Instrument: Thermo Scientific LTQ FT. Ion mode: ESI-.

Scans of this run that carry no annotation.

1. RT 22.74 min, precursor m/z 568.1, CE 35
207.1: 197
219.0: 25
304.0: 135
323.0: 22
324.9: 28
347.9: 999
349.1: 22
416.1: 29
484.4: 21
498.3: 26
499.1: 41
500.1: 39
500.9: 69
508.3: 25
509.2: 30
510.9: 29
520.2: 76
520.8: 80
521.9: 129
522.9: 48
550.0: 23

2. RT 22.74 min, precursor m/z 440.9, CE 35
160.9: 120
163.0: 94
218.9: 999
219.9: 180
220.9: 837
222.0: 33
278.2: 95
279.1: 27
286.7: 72
288.9: 66
331.0: 72
354.7: 48
372.2: 114
372.8: 135
373.9: 27
393.2: 56
394.2: 59
395.2: 32
396.0: 59
396.7: 46
402.9: 30
423.0: 29

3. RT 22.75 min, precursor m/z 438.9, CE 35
161.0: 90
218.9: 999
219.9: 37
278.0: 84
286.9: 52
354.7: 41
370.1: 43
370.9: 40
371.9: 37
378.9: 25
391.2: 60
392.2: 34
393.0: 72
393.9: 40
394.7: 61
420.9: 24

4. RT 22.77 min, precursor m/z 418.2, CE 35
207.0: 69
208.1: 97
256.2: 64
257.1: 27
303.0: 21
304.3: 21
305.0: 65
305.9: 70
348.8: 999
349.7: 124
350.8: 456
370.8: 56
372.9: 47
400.1: 241
401.0: 39

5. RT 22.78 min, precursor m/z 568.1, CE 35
206.9: 230
218.9: 81
304.0: 233
322.8: 51
325.0: 23
347.8: 999
405.0: 22
432.8: 26
459.2: 22
484.7: 32
498.6: 40
500.3: 111
505.6: 27
508.0: 40
508.8: 67
510.8: 34
519.9: 83
520.8: 40
521.8: 79
522.5: 38
538.3: 20

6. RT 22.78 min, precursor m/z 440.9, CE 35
161.0: 99
163.0: 92
218.8: 999
219.8: 118
221.0: 807
222.0: 32
278.0: 68
286.9: 114
288.8: 111
304.9: 42
331.2: 38
371.1: 47
372.2: 87
372.8: 168
373.8: 37
393.1: 52
394.0: 51
394.8: 100
395.8: 49
396.7: 57
403.2: 28
421.8: 53

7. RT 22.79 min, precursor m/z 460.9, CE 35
160.9: 36
207.0: 28
218.8: 89
280.2: 31
298.0: 262
299.1: 57
391.9: 20
393.0: 80
402.8: 999
403.9: 138
413.3: 26
414.1: 51
415.0: 160
415.8: 58
416.8: 44
442.1: 42

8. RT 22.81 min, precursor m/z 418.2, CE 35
207.0: 158
208.0: 128
238.1: 56
256.1: 144
257.0: 34
281.0: 30
304.0: 22
305.1: 237
305.9: 68
348.8: 999
349.9: 260
350.8: 545
353.0: 25
371.0: 32
373.0: 26
375.0: 30
380.1: 28
382.1: 45
382.9: 25
398.9: 40
400.1: 244
401.2: 41

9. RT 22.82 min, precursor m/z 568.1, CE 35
207.0: 145
219.0: 29
304.1: 181
323.0: 28
324.8: 33
347.3: 90
347.9: 999
348.9: 42
484.2: 29
498.3: 40
500.9: 84
508.8: 38
510.4: 35
519.9: 72
520.8: 103
521.8: 204
522.9: 69
523.8: 25

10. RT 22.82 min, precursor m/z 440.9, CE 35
160.9: 101
163.0: 91
218.9: 999
219.9: 168
221.0: 763
278.1: 81
286.9: 114
288.9: 65
304.9: 29
305.9: 23
371.8: 57
372.7: 146
373.8: 37
392.9: 69
394.7: 76
395.8: 44
396.6: 52
397.5: 42
402.9: 30
422.5: 52
423.2: 22
424.1: 31

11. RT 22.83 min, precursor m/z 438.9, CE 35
160.9: 145
218.9: 999
220.0: 35
276.3: 23
278.1: 30
286.8: 135
347.9: 22
354.7: 70
368.9: 24
369.9: 49
371.0: 30
371.8: 53
390.9: 35
391.8: 42
393.0: 118
393.9: 46
394.7: 39
402.0: 36

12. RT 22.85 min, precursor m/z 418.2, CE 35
207.0: 101
207.9: 121
209.0: 45
238.0: 37
256.2: 208
257.3: 26
275.9: 21
280.8: 20
305.1: 85
306.1: 49
348.9: 999
349.8: 118
350.9: 491
370.8: 41
372.9: 42
383.1: 24
399.5: 24
400.2: 216
401.2: 31

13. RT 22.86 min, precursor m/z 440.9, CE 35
161.0: 67
163.0: 79
218.8: 999
220.0: 128
220.9: 779
222.0: 39
278.0: 49
287.0: 103
288.8: 54
311.2: 26
357.0: 39
371.9: 60
372.9: 186
373.7: 41
393.1: 61
394.1: 29
395.1: 68
396.7: 78
403.1: 23
404.1: 22
422.1: 37
423.0: 27

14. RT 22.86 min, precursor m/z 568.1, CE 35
206.9: 188
218.8: 40
304.0: 155
324.1: 21
324.8: 31
347.8: 999
348.7: 31
405.0: 34
482.4: 26
484.7: 21
498.8: 37
500.7: 86
508.1: 21
509.0: 23
510.8: 26
520.0: 122
520.9: 75
521.9: 110
522.9: 66
524.8: 48
535.9: 27
549.2: 29

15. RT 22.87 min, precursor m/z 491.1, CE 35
149.0: 21
292.9: 999
294.0: 68
328.0: 101
329.1: 22
354.7: 40
413.1: 53
418.2: 30
422.5: 118
423.7: 21
443.1: 32
443.9: 94
444.7: 511
445.8: 55
446.9: 24

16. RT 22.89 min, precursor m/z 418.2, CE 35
207.1: 104
208.1: 74
209.1: 37
238.0: 37
256.0: 144
275.8: 36
304.0: 37
305.0: 187
305.8: 97
348.9: 999
349.9: 154
350.9: 571
370.9: 52
372.0: 21
372.8: 36
400.2: 148
401.3: 24

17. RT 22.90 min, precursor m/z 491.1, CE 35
293.0: 999
294.0: 79
328.0: 84
354.9: 23
413.0: 40
422.8: 43
423.9: 20
443.3: 26
444.1: 93
444.7: 363
445.7: 53

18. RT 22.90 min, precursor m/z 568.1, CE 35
207.1: 174
219.1: 31
303.9: 225
347.8: 999
349.0: 32
416.9: 25
478.8: 21
498.9: 41
500.0: 52
501.0: 87
508.9: 33
520.0: 47
520.9: 107
521.9: 54
522.7: 60
536.2: 31

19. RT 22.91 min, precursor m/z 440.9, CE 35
160.9: 84
163.0: 86
218.9: 999
220.0: 223
220.9: 911
222.0: 47
278.1: 85
286.8: 113
288.9: 87
304.5: 42
371.8: 43
372.9: 178
373.8: 41
393.1: 75
394.1: 37
394.9: 80
395.9: 36
396.7: 63
397.9: 33
420.8: 28
421.9: 26
423.0: 26

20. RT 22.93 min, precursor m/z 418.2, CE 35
207.1: 90
208.0: 147
209.1: 58
238.1: 42
256.3: 103
257.2: 65
281.0: 20
302.9: 25
304.1: 34
305.2: 140
306.0: 56
348.9: 999
349.9: 125
350.9: 650
370.8: 65
371.9: 31
372.9: 29
374.4: 24
375.0: 28
381.0: 29
400.1: 200
401.1: 59

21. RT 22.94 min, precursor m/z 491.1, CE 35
148.9: 20
293.0: 999
294.0: 82
328.0: 82
354.8: 29
413.0: 50
422.8: 50
444.0: 87
444.7: 418
445.7: 58

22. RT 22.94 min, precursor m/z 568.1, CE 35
207.0: 192
218.9: 56
304.2: 204
319.0: 22
322.7: 43
347.8: 999
432.8: 21
499.0: 27
500.8: 101
509.0: 28
520.4: 102
521.6: 195
522.9: 93
530.1: 20
536.0: 53
537.0: 43

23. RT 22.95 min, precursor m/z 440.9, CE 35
161.0: 97
163.0: 63
218.8: 999
219.9: 200
220.9: 872
221.9: 40
278.1: 61
286.9: 109
287.9: 26
288.9: 71
304.9: 33
356.8: 32
371.3: 23
372.3: 74
372.9: 140
373.8: 26
393.0: 96
394.0: 44
394.6: 68
395.6: 36
396.8: 65
398.1: 23

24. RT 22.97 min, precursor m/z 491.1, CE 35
292.9: 999
294.0: 68
328.0: 38
413.1: 30
422.7: 27
444.6: 474
445.7: 36

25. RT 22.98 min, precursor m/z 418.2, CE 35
207.1: 77
208.0: 133
209.0: 46
238.2: 46
256.2: 68
257.1: 21
275.9: 21
304.1: 22
305.0: 169
306.1: 66
348.8: 999
349.8: 165
350.9: 513
370.8: 81
372.9: 44
375.0: 21
380.0: 43
400.1: 99
401.1: 36

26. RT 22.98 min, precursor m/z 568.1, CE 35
207.1: 156
218.9: 58
303.9: 181
325.0: 25
347.9: 999
349.3: 42
432.8: 22
484.6: 26
498.9: 67
500.1: 38
501.0: 68
508.4: 21
509.0: 21
510.9: 45
520.8: 124
522.1: 123
522.9: 40
523.6: 27
536.1: 26
549.2: 32
551.0: 23

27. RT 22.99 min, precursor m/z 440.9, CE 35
161.0: 150
162.1: 28
163.0: 72
218.8: 999
219.9: 205
220.9: 839
221.9: 36
278.2: 54
286.9: 97
289.1: 48
356.7: 47
371.5: 35
372.1: 39
372.8: 222
373.8: 60
393.0: 82
394.0: 72
395.1: 125
395.9: 40
396.5: 23
404.4: 25
422.7: 35

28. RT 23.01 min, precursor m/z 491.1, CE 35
292.9: 999
293.9: 47
328.0: 39
354.8: 24
413.0: 50
443.9: 73
444.7: 419
445.7: 36

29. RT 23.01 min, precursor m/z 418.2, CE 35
207.0: 69
207.9: 65
209.1: 36
242.4: 26
256.1: 44
257.2: 23
276.0: 22
303.3: 49
304.0: 43
305.1: 207
306.0: 29
348.8: 999
350.0: 184
350.9: 543
370.9: 43
371.8: 30
372.9: 33
381.0: 22
400.2: 96

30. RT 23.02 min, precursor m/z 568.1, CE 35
207.1: 177
219.0: 49
304.2: 145
325.1: 27
347.8: 999
432.2: 21
498.5: 25
499.2: 24
500.8: 96
508.5: 45
510.9: 39
519.9: 38
520.9: 66
521.8: 144
522.9: 94
536.0: 20
537.0: 42

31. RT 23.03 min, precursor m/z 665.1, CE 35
218.9: 999
219.9: 83
400.9: 52
418.1: 70
419.2: 69
442.5: 74
443.2: 51
502.1: 74
510.9: 59
528.4: 86
595.8: 62
596.6: 120
603.2: 134
615.4: 80
617.6: 186
618.3: 253
619.1: 300
620.1: 165
621.2: 104
645.6: 80
647.1: 49
648.5: 48

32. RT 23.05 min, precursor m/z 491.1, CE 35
292.9: 999
294.0: 66
328.0: 28
413.0: 34
422.7: 30
444.6: 436
445.8: 34

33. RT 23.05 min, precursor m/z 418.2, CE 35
207.1: 77
208.2: 122
209.0: 42
256.1: 40
304.1: 25
305.1: 189
306.1: 100
348.8: 999
349.8: 165
350.8: 619
370.8: 40
371.7: 26
372.9: 43
374.1: 23
375.0: 30
400.1: 99
401.1: 33

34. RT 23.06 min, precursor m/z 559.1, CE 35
348.7: 161
403.1: 156
422.7: 530
429.1: 234
442.3: 114
456.3: 106
460.8: 105
470.3: 133
489.8: 599
490.7: 860
491.9: 432
500.5: 671
501.4: 213
502.6: 351
511.8: 999
513.0: 734
514.2: 306
515.0: 296
519.9: 109
539.1: 282
540.0: 659
541.1: 325

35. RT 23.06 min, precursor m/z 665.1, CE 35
218.9: 999
219.9: 41
441.8: 45
445.5: 39
482.3: 51
502.2: 57
503.1: 48
511.8: 41
583.4: 67
585.9: 44
595.0: 61
596.7: 193
597.4: 47
598.0: 39
602.5: 80
614.0: 52
616.7: 47
618.3: 87
619.0: 138
619.7: 69
620.7: 41
646.0: 58

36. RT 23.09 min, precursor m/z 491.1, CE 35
292.9: 999
294.0: 61
328.2: 26
413.0: 39
444.0: 62
444.7: 373
445.6: 43

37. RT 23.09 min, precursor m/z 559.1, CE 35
357.3: 145
359.2: 164
381.1: 158
417.9: 131
422.7: 466
423.9: 155
471.7: 175
472.8: 240
481.1: 229
489.7: 674
490.7: 847
491.8: 554
499.1: 148
500.9: 619
502.8: 455
511.2: 400
512.0: 999
513.0: 691
513.9: 685
514.9: 555
540.0: 137
540.9: 385

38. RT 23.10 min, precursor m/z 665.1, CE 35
218.9: 999
220.0: 36
279.0: 45
418.7: 45
443.1: 59
444.0: 49
519.7: 46
528.9: 73
580.3: 70
581.3: 63
583.3: 98
595.3: 106
596.2: 97
596.8: 117
602.6: 124
618.0: 143
618.9: 171
619.8: 170
621.0: 77
628.0: 79
645.6: 47
646.9: 54

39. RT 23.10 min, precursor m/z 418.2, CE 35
206.9: 82
208.1: 124
209.0: 38
256.2: 27
275.8: 40
280.9: 20
305.0: 154
306.0: 54
348.8: 999
349.8: 89
350.8: 591
370.9: 38
371.9: 35
372.8: 25
400.1: 81

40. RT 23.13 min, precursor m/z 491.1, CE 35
293.0: 999
294.0: 62
328.1: 37
413.0: 37
422.7: 21
444.6: 456
445.7: 60

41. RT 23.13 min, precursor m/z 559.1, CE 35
316.9: 184
355.0: 132
363.8: 121
364.6: 138
395.3: 102
416.2: 146
422.4: 299
469.2: 123
490.4: 746
491.7: 612
500.8: 441
502.9: 336
511.8: 879
512.8: 999
513.9: 537
515.1: 278
518.8: 107
523.1: 124
527.1: 218
539.8: 155
540.9: 208
542.2: 116

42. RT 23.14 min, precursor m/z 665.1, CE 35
219.0: 999
418.9: 36
441.8: 75
443.2: 37
503.2: 45
507.0: 41
528.2: 164
552.7: 60
580.1: 118
583.1: 122
584.3: 54
594.9: 48
596.3: 246
597.2: 119
603.4: 188
604.3: 73
617.0: 83
617.7: 220
619.0: 361
620.6: 156
633.4: 39
645.7: 44

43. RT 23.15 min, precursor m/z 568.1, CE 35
207.0: 154
219.0: 50
304.1: 149
322.8: 25
345.0: 21
347.8: 999
348.7: 25
405.0: 27
433.0: 21
498.7: 38
499.9: 24
500.8: 74
508.4: 32
509.5: 23
510.8: 58
520.7: 90
521.8: 101
522.8: 66
524.2: 21
548.8: 23

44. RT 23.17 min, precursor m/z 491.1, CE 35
292.9: 999
294.0: 67
328.1: 63
413.1: 32
422.8: 39
444.1: 108
444.7: 340
445.7: 51

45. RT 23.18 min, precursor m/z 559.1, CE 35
305.0: 162
337.2: 181
350.1: 192
394.8: 295
422.5: 239
469.0: 235
480.8: 172
489.0: 195
490.0: 675
491.0: 467
491.8: 436
495.9: 172
500.7: 144
502.7: 398
511.1: 268
511.7: 999
512.7: 899
514.0: 962
522.0: 155
539.9: 363
540.9: 258
557.6: 150

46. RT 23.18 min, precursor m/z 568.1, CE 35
207.0: 182
218.9: 95
304.0: 146
322.9: 36
324.9: 37
347.9: 999
349.0: 21
499.0: 35
500.1: 94
500.9: 74
521.0: 75
521.9: 117
522.7: 47
524.2: 41

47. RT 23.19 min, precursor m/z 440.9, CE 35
160.9: 87
163.0: 99
218.8: 999
220.1: 138
220.9: 729
222.0: 35
278.4: 24
286.8: 87
288.8: 92
325.2: 23
355.9: 28
372.3: 80
373.0: 123
373.9: 27
393.1: 233
394.0: 88
395.0: 39
396.0: 31
396.8: 82
421.3: 23

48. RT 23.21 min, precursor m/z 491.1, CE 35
293.0: 999
294.0: 70
328.0: 130
329.1: 46
354.7: 70
413.1: 35
422.8: 38
443.7: 85
444.6: 467
445.9: 57
447.0: 26

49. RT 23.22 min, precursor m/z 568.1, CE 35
207.1: 154
218.9: 76
303.5: 20
304.1: 186
322.9: 32
347.8: 999
348.8: 21
498.7: 37
499.9: 55
500.9: 95
508.9: 47
510.5: 30
520.8: 61
521.7: 125
522.7: 56
523.8: 48
550.2: 22

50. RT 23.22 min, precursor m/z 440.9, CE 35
160.9: 162
162.9: 94
218.9: 999
220.0: 182
221.0: 875
221.9: 43
278.2: 21
286.9: 146
288.9: 61
304.9: 32
356.8: 33
370.8: 23
371.9: 74
372.9: 206
373.9: 27
393.1: 438
394.2: 135
395.0: 68
396.1: 55
397.1: 59
422.9: 31

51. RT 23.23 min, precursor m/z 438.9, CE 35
160.9: 99
218.8: 999
219.9: 68
286.9: 96
347.9: 36
354.6: 41
369.9: 31
370.9: 42
371.9: 30
380.0: 20
391.2: 162
392.1: 67
393.1: 389
394.3: 81
403.3: 20
420.1: 29
420.8: 27

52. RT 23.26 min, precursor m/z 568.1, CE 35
207.0: 194
219.0: 20
304.0: 149
324.8: 25
347.9: 999
430.8: 28
500.1: 43
500.8: 82
508.8: 63
510.1: 26
520.7: 94
521.5: 86
522.5: 93
523.3: 30
524.8: 46
550.9: 23

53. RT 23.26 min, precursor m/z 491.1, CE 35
149.1: 23
292.9: 999
294.0: 135
310.2: 91
328.1: 336
329.1: 78
354.3: 21
354.9: 112
401.8: 26
409.1: 23
413.0: 34
414.2: 22
421.8: 58
422.7: 199
423.7: 46
433.0: 30
444.0: 168
444.8: 510
445.8: 214
446.8: 53
447.8: 40
472.8: 30

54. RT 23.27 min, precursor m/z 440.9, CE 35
161.0: 66
162.9: 81
218.9: 999
219.9: 131
220.8: 753
221.9: 23
286.9: 123
288.4: 32
289.1: 30
305.0: 21
329.0: 21
356.8: 24
371.1: 38
372.6: 223
373.7: 49
393.1: 558
394.1: 218
394.9: 101
395.9: 47
396.8: 66
422.0: 22

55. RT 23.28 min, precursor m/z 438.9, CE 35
160.9: 115
215.9: 22
218.8: 999
220.0: 30
286.9: 69
354.8: 32
370.0: 48
370.9: 61
391.1: 144
392.9: 622
394.0: 89
402.0: 27
403.0: 38

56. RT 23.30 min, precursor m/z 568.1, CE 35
207.1: 186
218.9: 23
303.9: 150
347.8: 999
348.9: 48
498.8: 37
499.9: 38
500.8: 79
520.5: 80
521.8: 59
522.9: 59
524.4: 54
549.0: 24

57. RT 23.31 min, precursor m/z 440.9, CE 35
161.0: 120
162.9: 65
218.9: 999
220.0: 169
221.0: 940
222.0: 61
286.9: 100
287.8: 26
288.7: 82
304.9: 42
357.1: 28
370.8: 27
371.9: 56
372.9: 185
373.7: 47
393.1: 659
394.2: 199
395.3: 76
396.6: 90
398.1: 27
403.0: 25
422.7: 33

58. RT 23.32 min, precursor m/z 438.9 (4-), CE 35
161.0: 87
219.0: 999
220.0: 59
286.9: 58
354.7: 36
369.9: 24
370.8: 36
371.9: 32
391.1: 109
393.0: 625
394.1: 97
402.9: 27

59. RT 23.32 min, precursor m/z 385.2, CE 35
119.0: 48
130.9: 42
143.0: 96
160.9: 121
179.1: 191
223.0: 93
248.9: 54
265.1: 293
265.9: 42
277.1: 46
295.1: 556
296.1: 48
316.8: 146
325.1: 274
326.8: 248
328.8: 68
340.0: 110
341.0: 188
342.0: 132
347.9: 999
348.9: 196
366.8: 90

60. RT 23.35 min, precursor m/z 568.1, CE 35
207.0: 151
219.0: 35
304.1: 110
322.9: 20
347.9: 999
407.2: 22
498.9: 54
499.8: 33
500.7: 61
511.1: 22
520.2: 27
521.0: 48
521.9: 106
522.8: 89
524.7: 28
545.3: 22
549.4: 28

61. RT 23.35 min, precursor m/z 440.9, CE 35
161.0: 98
162.9: 96
218.9: 999
220.0: 222
220.9: 963
222.0: 62
286.9: 107
288.8: 54
304.8: 44
354.6: 36
356.8: 28
361.0: 21
370.8: 50
371.8: 47
372.8: 207
373.7: 23
393.0: 739
394.1: 314
395.3: 45
396.5: 73
397.8: 33
422.3: 33

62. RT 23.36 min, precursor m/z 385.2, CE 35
113.0: 66
118.9: 65
143.1: 99
161.0: 164
179.0: 227
223.0: 124
265.1: 321
276.9: 63
295.1: 573
296.0: 98
316.7: 159
324.9: 229
326.5: 275
328.7: 63
339.0: 75
339.9: 92
340.9: 191
342.1: 160
347.8: 999
348.9: 169
350.0: 46
366.9: 83

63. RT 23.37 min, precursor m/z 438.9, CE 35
160.9: 109
218.9: 999
220.0: 50
286.9: 70
303.8: 29
354.5: 24
355.2: 26
369.9: 51
370.7: 46
371.8: 25
391.1: 65
392.5: 233
393.1: 709
393.9: 79
394.8: 42
401.9: 21
403.1: 61
420.5: 45
421.8: 26
